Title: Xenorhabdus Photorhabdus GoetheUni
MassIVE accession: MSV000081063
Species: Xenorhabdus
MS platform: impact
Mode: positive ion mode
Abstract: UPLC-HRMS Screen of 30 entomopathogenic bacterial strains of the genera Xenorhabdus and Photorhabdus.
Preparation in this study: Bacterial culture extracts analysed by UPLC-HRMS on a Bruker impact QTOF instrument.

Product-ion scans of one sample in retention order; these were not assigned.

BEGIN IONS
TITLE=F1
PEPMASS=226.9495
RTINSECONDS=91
95.881 3
96.875 3
98.940 7
103.053 9
108.984 23
126.127 8
134.963 3
150.952 5
158.906 2
158.964 100
159.967 13
167.037 4
172.122 5
183.107 5
END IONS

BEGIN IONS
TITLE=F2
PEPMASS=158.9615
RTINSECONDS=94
101.930 26
102.044 34
103.052 27
104.055 30
105.044 36
111.086 29
115.053 54
117.064 29
118.943 55
127.051 29
130.065 100
131.974 34
143.073 55
144.080 68
END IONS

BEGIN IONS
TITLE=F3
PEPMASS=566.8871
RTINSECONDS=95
95.031 100
133.980 24
138.125 23
157.079 19
211.142 22
214.124 21
220.093 19
233.093 25
251.135 23
283.105 47
289.179 22
304.087 19
369.105 20
435.742 22
END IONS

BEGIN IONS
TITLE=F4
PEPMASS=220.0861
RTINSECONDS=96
96.935 3
100.929 3
103.052 7
115.050 5
128.046 3
128.937 4
135.042 5
136.988 3
165.069 8
189.069 10
190.077 10
191.085 100
192.092 24
193.096 6
END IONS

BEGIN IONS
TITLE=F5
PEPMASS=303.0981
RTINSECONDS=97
98.058 19
105.032 41
120.079 20
192.089 31
193.096 25
200.108 23
201.110 18
204.088 22
217.134 30
220.084 15
221.091 100
222.092 23
245.129 64
246.133 25
END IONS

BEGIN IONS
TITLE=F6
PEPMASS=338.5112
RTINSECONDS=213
104.052 8
110.069 100
120.079 17
122.094 8
129.100 32
130.086 8
136.074 7
147.112 13
168.114 9
220.089 10
231.124 11
244.165 29
249.132 9
266.159 8
END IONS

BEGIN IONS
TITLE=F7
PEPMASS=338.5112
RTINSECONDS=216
110.070 58
129.101 26
130.085 11
147.112 18
184.108 15
217.133 20
226.127 27
240.125 28
244.165 100
245.168 15
266.160 12
274.153 13
298.153 17
312.152 21
END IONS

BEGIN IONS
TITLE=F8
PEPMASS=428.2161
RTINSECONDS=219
183.149 9
213.122 8
217.117 29
269.107 8
296.162 10
314.170 24
356.179 14
366.174 7
380.171 46
380.673 16
422.213 100
422.881 24
423.215 10
428.217 12
END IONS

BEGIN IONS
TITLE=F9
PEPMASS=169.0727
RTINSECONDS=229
114.046 1
115.053 55
116.055 6
117.057 1
121.075 1
128.047 1
134.057 1
140.048 3
141.056 3
142.063 9
167.059 1
167.119 1
169.076 100
END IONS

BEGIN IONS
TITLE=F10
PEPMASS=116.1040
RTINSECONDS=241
115.586 37
116.107 100
END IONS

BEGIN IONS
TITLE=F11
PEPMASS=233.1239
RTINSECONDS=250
96.079 29
116.047 35
116.974 48
129.101 36
130.064 54
131.070 43
140.048 43
144.044 77
181.095 44
186.054 100
191.082 56
202.077 74
204.091 32
231.078 31
END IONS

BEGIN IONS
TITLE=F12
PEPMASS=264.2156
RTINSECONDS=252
114.090 100
115.094 8
120.080 7
142.085 22
150.128 6
185.166 14
191.085 9
192.092 7
213.159 10
217.075 17
218.082 8
219.091 12
220.089 11
262.097 50
END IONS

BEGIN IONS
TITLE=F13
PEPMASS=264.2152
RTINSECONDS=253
100.074 3
114.090 100
115.094 4
142.084 28
150.128 12
185.165 10
191.086 11
192.092 12
202.190 5
213.159 4
217.076 33
218.082 8
219.090 13
262.097 45
END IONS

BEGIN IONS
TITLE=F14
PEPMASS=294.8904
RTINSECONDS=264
103.052 9
110.069 51
116.069 44
120.078 34
129.100 27
130.063 10
180.114 22
183.150 13
192.094 67
203.084 19
205.100 25
220.089 100
235.110 13
255.095 15
END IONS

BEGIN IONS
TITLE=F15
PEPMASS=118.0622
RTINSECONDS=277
95.050 21
96.052 7
102.043 8
103.013 2
103.053 75
104.058 14
105.042 14
116.048 26
118.063 100
END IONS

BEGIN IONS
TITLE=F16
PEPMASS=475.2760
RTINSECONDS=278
116.069 65
120.079 61
129.101 70
147.077 36
147.110 47
197.128 44
213.124 100
215.137 40
226.153 31
235.027 38
244.130 51
245.126 43
370.716 54
475.277 86
END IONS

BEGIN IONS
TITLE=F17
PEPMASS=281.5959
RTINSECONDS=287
95.084 3
130.064 100
131.067 11
132.079 4
159.091 3
170.059 9
192.093 6
193.098 3
203.084 3
205.101 12
220.088 51
221.092 10
235.112 11
263.107 5
END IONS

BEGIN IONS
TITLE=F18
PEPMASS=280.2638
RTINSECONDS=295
95.084 13
129.101 12
190.077 7
191.085 70
192.093 91
193.097 17
202.077 20
203.085 27
204.092 12
205.101 16
219.081 7
220.088 100
221.092 15
235.110 7
END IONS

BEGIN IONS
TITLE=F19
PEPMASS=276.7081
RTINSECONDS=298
95.084 17
97.098 5
105.069 6
109.099 8
126.090 6
129.102 9
191.083 9
192.093 36
203.083 12
204.094 6
205.100 21
220.088 100
220.145 11
235.112 26
END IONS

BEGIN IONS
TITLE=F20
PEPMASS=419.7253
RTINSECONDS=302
133.059 5
155.080 13
183.149 12
213.087 13
217.133 11
230.113 100
231.116 10
245.128 9
252.134 10
337.223 25
338.226 5
365.218 23
366.221 4
399.202 9
END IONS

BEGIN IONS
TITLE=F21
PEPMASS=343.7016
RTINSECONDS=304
112.085 15
120.079 13
142.096 32
155.080 7
156.094 14
157.108 9
169.108 14
186.134 8
197.103 16
214.130 56
217.133 9
229.154 100
230.157 13
311.182 14
END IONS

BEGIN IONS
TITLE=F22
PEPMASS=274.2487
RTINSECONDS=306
95.084 39
97.099 19
109.100 20
129.100 40
177.102 66
179.117 12
203.148 14
205.097 100
206.100 14
222.123 12
225.124 17
256.895 19
257.197 14
262.901 16
END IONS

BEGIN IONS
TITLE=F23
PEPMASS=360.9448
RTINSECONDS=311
97.100 2
129.101 14
257.197 5
284.258 2
289.217 2
294.892 7
295.227 2
349.267 6
354.943 26
355.276 17
357.296 2
358.942 6
359.275 3
360.946 100
END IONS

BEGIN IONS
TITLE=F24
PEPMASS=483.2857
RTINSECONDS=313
183.149 8
211.144 9
215.138 100
216.142 9
316.186 7
326.243 5
341.771 31
342.272 14
357.297 8
417.740 5
470.380 5
474.282 9
474.783 5
483.286 6
END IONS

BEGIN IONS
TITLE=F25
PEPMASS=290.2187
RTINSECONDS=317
95.084 20
97.062 11
107.084 9
109.099 21
116.069 13
121.100 8
123.115 21
129.100 100
130.085 19
148.073 9
257.198 62
258.948 12
282.277 9
282.962 11
END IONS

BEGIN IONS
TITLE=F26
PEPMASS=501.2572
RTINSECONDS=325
116.069 40
133.060 4
136.074 8
173.128 6
213.087 10
215.138 7
230.113 100
231.116 9
233.127 4
261.123 5
337.223 8
358.134 5
365.218 5
501.260 3
END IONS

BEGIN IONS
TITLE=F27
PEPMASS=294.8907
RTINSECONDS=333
95.084 37
107.083 19
109.100 32
114.090 30
123.115 14
129.101 100
142.086 33
151.086 19
220.088 23
257.197 33
283.913 20
289.218 14
289.253 16
294.892 60
END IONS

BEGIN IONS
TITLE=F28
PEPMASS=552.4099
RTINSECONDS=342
129.100 39
136.074 41
155.080 21
183.149 31
211.144 21
213.086 22
217.133 19
230.113 100
231.097 41
235.143 17
245.128 21
263.139 17
337.223 33
365.219 28
END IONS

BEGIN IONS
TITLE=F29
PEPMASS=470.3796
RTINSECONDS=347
110.069 14
114.089 18
116.069 47
124.074 15
129.101 44
142.084 24
220.088 14
225.124 15
257.197 14
279.171 17
374.290 31
385.292 24
456.246 100
470.381 20
END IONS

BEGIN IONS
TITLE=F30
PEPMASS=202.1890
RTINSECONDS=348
95.085 100
100.111 41
105.066 77
116.048 37
117.929 37
126.088 36
129.068 31
130.064 69
135.046 38
154.060 44
155.059 43
177.113 32
178.078 34
195.148 32
END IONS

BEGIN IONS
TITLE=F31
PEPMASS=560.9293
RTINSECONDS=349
129.101 6
230.113 1
245.113 2
257.197 3
263.138 2
324.289 2
385.292 4
385.793 1
441.834 1
513.387 1
551.927 2
552.422 1
552.924 1
560.931 100
END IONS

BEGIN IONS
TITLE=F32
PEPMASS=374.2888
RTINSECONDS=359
95.084 1
109.099 1
129.101 9
257.197 3
294.892 3
295.226 2
324.289 2
354.270 1
360.273 1
368.286 9
368.952 4
369.284 1
370.289 1
374.290 100
END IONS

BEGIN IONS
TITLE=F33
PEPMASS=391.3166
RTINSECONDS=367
100.110 100
142.085 37
202.191 55
210.148 28
227.175 67
234.183 49
283.717 35
290.724 99
291.226 34
326.243 31
340.259 84
347.267 92
347.769 39
354.274 42
END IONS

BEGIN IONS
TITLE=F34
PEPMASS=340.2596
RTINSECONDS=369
95.083 20
103.052 11
109.098 20
114.090 7
120.079 66
129.101 100
139.086 8
144.042 10
151.085 22
195.150 7
222.157 8
238.153 9
240.170 8
257.197 13
END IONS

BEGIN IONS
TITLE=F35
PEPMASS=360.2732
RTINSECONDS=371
95.083 6
129.101 22
180.980 3
257.196 9
282.243 4
294.892 9
295.226 5
348.930 4
350.930 4
354.270 20
354.937 7
355.936 5
356.271 5
360.274 100
END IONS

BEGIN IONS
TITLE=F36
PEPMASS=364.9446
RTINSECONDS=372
95.084 10
109.099 8
129.102 37
257.199 9
294.894 7
295.225 9
354.941 6
358.941 19
359.274 13
360.275 19
360.942 25
361.278 11
363.270 9
364.946 100
END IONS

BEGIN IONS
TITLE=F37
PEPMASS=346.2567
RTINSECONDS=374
95.083 15
109.098 18
115.086 14
129.101 100
151.085 22
257.196 16
276.971 10
281.976 10
290.219 23
294.893 21
295.227 12
334.913 10
340.256 25
346.259 71
END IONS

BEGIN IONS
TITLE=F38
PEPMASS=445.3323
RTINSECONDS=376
114.089 21
142.085 63
185.165 18
213.159 29
220.167 15
225.170 21
255.170 16
276.709 30
326.243 100
327.247 17
333.251 38
340.259 30
389.793 27
439.327 16
END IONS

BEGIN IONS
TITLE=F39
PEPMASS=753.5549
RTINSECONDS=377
142.085 4
185.164 10
196.133 12
213.160 16
227.175 3
326.243 100
327.246 19
439.327 48
440.330 9
443.286 5
552.411 19
553.414 8
665.493 4
666.500 3
END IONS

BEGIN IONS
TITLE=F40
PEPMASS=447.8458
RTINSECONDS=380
114.090 33
142.085 77
185.164 16
213.160 26
227.174 16
255.170 16
276.709 18
312.228 54
326.243 100
327.246 20
333.251 17
340.259 30
389.793 17
439.326 14
END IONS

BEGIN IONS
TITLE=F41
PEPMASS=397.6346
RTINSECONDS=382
100.110 42
129.101 73
297.732 49
326.244 43
354.275 66
369.952 63
370.286 47
377.282 40
378.960 100
379.292 70
385.293 74
393.948 68
394.284 46
394.938 50
END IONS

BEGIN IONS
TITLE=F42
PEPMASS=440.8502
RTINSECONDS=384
100.110 16
142.085 17
202.191 31
220.167 14
227.175 22
276.709 18
283.717 40
284.218 12
326.243 26
340.259 100
340.761 28
341.262 12
396.802 40
397.303 19
END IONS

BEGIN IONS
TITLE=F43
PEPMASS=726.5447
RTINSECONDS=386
116.069 8
142.085 7
185.165 12
196.133 15
197.128 8
213.160 14
229.154 8
245.113 9
326.244 100
327.246 17
439.328 42
440.328 13
552.409 7
665.497 8
END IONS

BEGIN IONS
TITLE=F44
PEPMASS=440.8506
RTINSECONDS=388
100.110 18
142.085 24
202.191 27
220.167 26
227.175 24
276.710 42
283.718 40
326.243 42
333.251 35
333.753 16
340.259 100
340.761 26
396.801 67
397.303 27
END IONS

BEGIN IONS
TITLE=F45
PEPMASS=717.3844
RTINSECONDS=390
244.129 33
245.113 100
246.115 14
381.212 13
409.206 20
455.267 12
477.341 17
480.283 13
508.276 42
574.949 13
583.323 25
584.327 18
607.349 21
608.346 13
END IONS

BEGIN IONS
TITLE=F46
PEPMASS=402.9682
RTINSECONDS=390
129.101 70
276.710 23
326.243 22
340.258 19
378.958 21
383.968 73
384.299 28
385.293 43
396.964 24
398.967 64
399.300 64
400.291 53
400.961 22
402.968 100
END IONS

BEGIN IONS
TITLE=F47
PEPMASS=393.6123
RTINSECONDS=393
129.101 79
131.116 38
220.167 35
244.202 52
276.710 77
326.243 48
333.250 81
369.951 100
370.287 41
372.947 32
378.950 96
379.285 80
385.292 63
389.947 32
END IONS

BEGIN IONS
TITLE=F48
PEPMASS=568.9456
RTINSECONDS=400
116.070 3
129.101 9
257.197 2
326.244 5
340.321 2
374.963 2
375.297 2
385.292 6
439.326 2
441.839 2
559.941 2
560.935 3
565.924 2
568.946 100
END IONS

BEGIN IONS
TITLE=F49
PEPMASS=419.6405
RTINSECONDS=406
129.101 84
374.289 45
378.287 70
378.960 51
379.295 34
382.950 61
383.285 57
410.847 70
411.349 48
413.971 30
415.972 61
416.307 74
417.295 34
417.970 100
END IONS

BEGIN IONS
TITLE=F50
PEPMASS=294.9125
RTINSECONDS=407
95.084 13
101.106 9
109.100 5
111.090 5
112.074 19
129.101 100
130.104 7
139.085 5
205.133 7
220.087 5
222.160 7
240.170 6
257.197 15
285.192 4
END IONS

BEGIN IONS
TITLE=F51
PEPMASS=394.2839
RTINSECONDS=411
129.101 73
276.710 28
333.251 24
370.290 38
374.290 100
374.958 21
378.285 28
378.948 20
379.956 25
383.956 58
385.292 46
390.283 19
392.284 39
394.285 80
END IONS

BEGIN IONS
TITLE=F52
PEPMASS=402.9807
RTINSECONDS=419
129.101 54
220.167 18
257.197 18
276.710 14
326.245 26
374.956 14
385.290 27
391.830 21
398.964 21
399.293 16
400.289 14
400.837 23
400.974 14
402.980 100
END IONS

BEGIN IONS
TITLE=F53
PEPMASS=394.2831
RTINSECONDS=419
129.101 35
257.197 11
364.286 21
370.289 50
373.951 13
374.289 23
378.951 11
379.955 20
383.956 11
385.293 28
385.793 11
390.283 10
392.284 17
394.284 100
END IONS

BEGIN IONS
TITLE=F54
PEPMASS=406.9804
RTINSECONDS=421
105.032 17
116.069 23
129.101 83
257.197 22
276.711 23
312.290 21
380.946 18
385.291 26
402.978 65
403.312 60
404.293 51
404.964 41
405.298 62
406.980 100
END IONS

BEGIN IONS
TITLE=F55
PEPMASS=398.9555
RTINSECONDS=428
129.101 42
326.244 16
340.260 15
374.290 28
374.961 45
375.296 26
378.287 26
378.959 25
383.955 14
384.293 43
385.293 29
388.293 19
392.283 15
398.956 100
END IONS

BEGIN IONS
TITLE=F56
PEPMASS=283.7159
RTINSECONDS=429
129.101 34
137.070 9
167.060 35
185.071 13
192.093 25
195.055 9
203.086 12
205.101 17
213.066 10
220.088 100
221.092 21
235.111 15
238.097 32
257.197 10
END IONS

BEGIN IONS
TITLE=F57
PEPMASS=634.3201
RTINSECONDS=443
116.069 6
129.101 3
141.101 4
159.091 100
160.095 10
202.086 3
272.174 4
285.124 7
300.170 9
302.150 5
315.169 20
316.174 3
333.181 9
519.260 6
END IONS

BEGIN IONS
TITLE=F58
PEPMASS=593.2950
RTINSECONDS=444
116.069 78
129.100 19
136.074 46
159.093 11
202.086 20
279.133 100
280.134 11
287.175 54
288.179 11
315.170 49
316.175 9
317.148 26
478.231 13
565.301 9
END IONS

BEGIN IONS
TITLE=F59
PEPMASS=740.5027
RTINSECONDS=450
100.110 36
130.063 22
159.092 53
231.170 41
270.123 20
312.134 37
326.243 21
340.259 100
341.261 20
356.218 18
395.170 20
413.181 26
453.342 49
566.426 30
END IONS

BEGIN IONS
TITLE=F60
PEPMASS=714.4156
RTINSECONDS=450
120.079 19
129.100 21
142.085 18
159.092 23
185.163 16
227.175 26
231.170 16
326.242 38
340.259 100
341.263 16
356.160 18
453.343 20
467.358 19
473.273 19
END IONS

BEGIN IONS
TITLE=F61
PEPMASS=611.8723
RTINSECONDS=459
133.085 18
142.084 32
159.090 19
213.160 14
258.144 40
302.150 28
315.169 71
326.243 89
327.246 15
371.227 20
439.327 23
501.250 25
552.409 18
611.873 100
END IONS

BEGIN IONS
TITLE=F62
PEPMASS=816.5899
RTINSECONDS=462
100.110 32
142.085 5
196.133 11
210.148 7
213.159 8
227.175 9
326.243 7
340.259 100
341.261 19
453.342 48
454.346 12
566.427 18
567.429 5
679.510 5
END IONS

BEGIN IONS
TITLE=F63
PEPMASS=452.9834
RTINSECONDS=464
129.101 16
221.097 7
326.243 22
382.785 21
383.287 10
443.314 6
446.309 13
446.981 30
447.313 25
448.983 9
449.312 6
450.979 16
451.313 21
452.983 100
END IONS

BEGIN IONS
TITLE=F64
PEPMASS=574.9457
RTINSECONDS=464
142.085 3
185.165 3
210.148 3
213.159 11
214.163 2
227.175 2
326.243 100
327.246 18
328.249 3
340.259 8
341.262 1
453.343 28
454.346 7
571.425 1
END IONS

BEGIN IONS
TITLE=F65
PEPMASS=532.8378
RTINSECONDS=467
114.090 9
142.085 17
185.164 18
213.160 20
249.088 18
326.243 31
329.183 11
340.259 14
442.266 10
462.300 9
476.300 12
518.840 14
519.341 10
532.841 100
END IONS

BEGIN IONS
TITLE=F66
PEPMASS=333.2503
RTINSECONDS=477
105.068 7
114.090 8
122.095 5
142.085 5
150.128 22
185.164 18
196.133 26
213.159 24
220.167 71
235.180 26
276.709 24
277.211 5
326.243 100
327.246 13
END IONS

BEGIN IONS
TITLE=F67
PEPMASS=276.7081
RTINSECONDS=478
114.089 41
142.085 18
150.129 100
182.118 13
185.165 73
186.165 8
192.093 18
196.133 34
205.101 8
213.160 60
214.162 8
220.088 56
220.166 10
235.111 10
END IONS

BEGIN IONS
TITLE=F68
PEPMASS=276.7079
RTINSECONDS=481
114.090 31
117.068 11
150.129 65
185.165 37
189.077 31
192.093 29
196.133 21
203.084 11
205.101 20
213.160 26
220.088 100
220.112 26
235.111 18
248.107 67
END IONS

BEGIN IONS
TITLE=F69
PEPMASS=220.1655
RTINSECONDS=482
105.067 22
107.086 18
119.047 21
121.064 33
124.109 15
129.066 14
149.022 27
161.133 17
165.055 30
185.165 29
191.084 100
192.093 65
193.094 21
217.106 15
END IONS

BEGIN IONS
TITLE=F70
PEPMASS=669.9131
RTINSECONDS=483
142.085 1
185.164 1
196.133 4
213.159 6
227.175 1
326.243 100
327.246 12
370.232 1
439.327 50
440.330 9
469.300 1
552.411 17
553.414 4
END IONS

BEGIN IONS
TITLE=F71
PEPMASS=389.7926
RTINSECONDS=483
105.068 20
122.095 18
129.101 40
142.084 14
150.128 20
196.133 32
213.159 20
220.167 57
221.164 38
276.709 38
277.213 14
326.242 100
327.246 18
389.792 27
END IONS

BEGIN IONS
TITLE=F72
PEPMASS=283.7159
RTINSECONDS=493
100.110 47
157.137 21
185.165 10
191.084 8
192.092 34
193.096 7
203.085 12
205.101 24
213.161 12
220.088 100
221.091 28
227.176 9
235.112 20
240.231 13
END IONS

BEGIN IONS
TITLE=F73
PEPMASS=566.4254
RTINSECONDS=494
100.110 57
102.065 19
109.074 15
114.090 15
124.079 28
133.084 44
142.085 22
177.111 17
196.133 85
213.159 16
340.259 100
341.262 20
453.343 34
566.426 49
END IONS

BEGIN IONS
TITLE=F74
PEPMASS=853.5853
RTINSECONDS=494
159.091 13
196.133 18
213.159 14
326.243 100
327.247 16
340.259 58
439.327 44
440.330 14
453.343 27
489.212 21
552.411 15
566.427 12
588.281 14
679.511 17
END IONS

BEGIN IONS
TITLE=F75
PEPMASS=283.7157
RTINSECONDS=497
100.110 82
114.090 19
150.129 25
157.137 23
185.165 17
192.093 41
196.133 10
199.180 11
203.085 14
205.101 19
213.160 11
220.088 100
221.091 21
235.111 18
END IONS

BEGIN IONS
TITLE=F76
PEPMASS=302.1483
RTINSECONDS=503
159.091 4
172.020 12
195.054 4
200.017 5
207.148 7
210.221 4
227.027 4
240.035 31
241.042 10
253.043 46
254.049 41
255.053 13
283.090 100
284.092 21
END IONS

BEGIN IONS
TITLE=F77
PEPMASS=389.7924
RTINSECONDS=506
114.090 40
142.085 95
171.149 60
196.132 48
199.144 34
213.159 87
235.180 53
255.170 24
269.701 80
270.203 34
312.228 100
313.230 21
326.243 45
340.259 25
END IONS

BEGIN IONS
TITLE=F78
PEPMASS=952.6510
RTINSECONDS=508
196.132 16
213.159 10
326.243 100
327.246 18
439.327 57
440.330 17
552.411 27
553.415 10
646.836 6
647.336 4
665.496 14
666.495 6
778.578 9
779.581 4
END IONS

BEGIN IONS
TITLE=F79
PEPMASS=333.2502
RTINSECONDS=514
114.090 25
142.085 24
150.129 25
185.164 15
196.133 32
213.159 27
220.167 100
227.176 4
255.170 4
276.709 53
277.212 18
326.243 98
327.247 19
333.251 6
END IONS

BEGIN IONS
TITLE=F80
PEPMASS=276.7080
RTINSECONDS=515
105.031 6
114.090 32
144.079 7
150.128 66
182.115 8
185.165 35
192.093 39
196.131 27
203.084 17
205.101 16
213.160 25
220.087 100
221.095 7
235.111 21
END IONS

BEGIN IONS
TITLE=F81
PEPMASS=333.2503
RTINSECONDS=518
114.090 20
129.101 15
142.085 23
150.129 23
164.128 6
185.165 11
196.133 27
213.160 21
220.167 97
276.709 66
277.211 17
326.243 100
327.246 16
333.252 5
END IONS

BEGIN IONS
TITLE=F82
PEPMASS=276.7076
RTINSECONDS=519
105.068 9
131.047 6
185.167 5
191.085 11
192.093 54
196.133 5
201.043 9
202.079 9
203.085 16
204.091 5
205.101 14
213.159 5
220.087 100
235.111 16
END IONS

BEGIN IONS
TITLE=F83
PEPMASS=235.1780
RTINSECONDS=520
97.089 23
105.067 100
106.074 30
110.972 18
117.067 29
122.096 27
123.077 21
125.072 24
139.086 59
150.900 22
162.979 23
179.089 18
195.827 24
205.099 20
END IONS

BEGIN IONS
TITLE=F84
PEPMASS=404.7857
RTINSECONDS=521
100.110 55
129.101 67
142.086 34
151.086 63
227.176 54
228.165 68
235.178 100
283.718 48
291.713 61
326.243 94
340.259 54
342.238 45
348.257 45
404.785 39
END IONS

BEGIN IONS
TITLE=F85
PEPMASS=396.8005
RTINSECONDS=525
142.085 51
196.132 35
213.159 40
220.168 69
227.175 42
235.179 55
276.709 89
283.717 35
312.227 33
326.243 52
333.251 48
333.754 29
340.260 44
395.168 100
END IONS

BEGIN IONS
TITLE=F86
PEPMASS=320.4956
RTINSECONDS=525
115.052 19
143.048 8
159.044 7
187.039 40
191.085 30
193.101 12
203.085 49
219.080 100
221.096 7
231.080 34
247.075 16
265.085 89
279.101 10
293.080 25
END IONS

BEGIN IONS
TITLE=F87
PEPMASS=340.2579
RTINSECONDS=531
100.110 82
114.090 24
142.085 23
157.137 21
185.165 13
196.132 18
210.150 15
213.159 16
227.175 100
265.085 12
283.717 45
284.218 26
326.244 25
340.259 86
END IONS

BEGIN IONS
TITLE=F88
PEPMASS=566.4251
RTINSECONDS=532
100.110 24
124.079 23
133.084 44
142.085 28
177.112 19
196.132 52
210.148 63
213.159 25
227.174 24
326.243 79
340.259 100
437.194 24
453.342 35
566.427 65
END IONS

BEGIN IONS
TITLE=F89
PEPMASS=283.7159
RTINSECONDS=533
100.110 7
105.031 9
157.138 7
191.084 6
192.093 36
193.099 5
203.085 15
204.091 6
205.101 17
220.088 100
221.092 16
227.177 6
231.081 5
235.112 14
END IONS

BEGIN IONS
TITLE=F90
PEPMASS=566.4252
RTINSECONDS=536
109.074 16
133.084 49
142.085 26
146.092 20
177.111 16
196.133 58
210.148 80
213.160 23
227.175 17
326.243 100
340.258 57
439.327 26
453.343 17
566.428 68
END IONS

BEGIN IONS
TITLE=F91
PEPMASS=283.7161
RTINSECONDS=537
105.031 7
107.083 5
114.089 5
135.079 8
192.093 32
193.095 7
202.077 5
203.085 12
204.090 8
205.101 19
220.088 100
221.092 17
235.111 17
263.104 5
END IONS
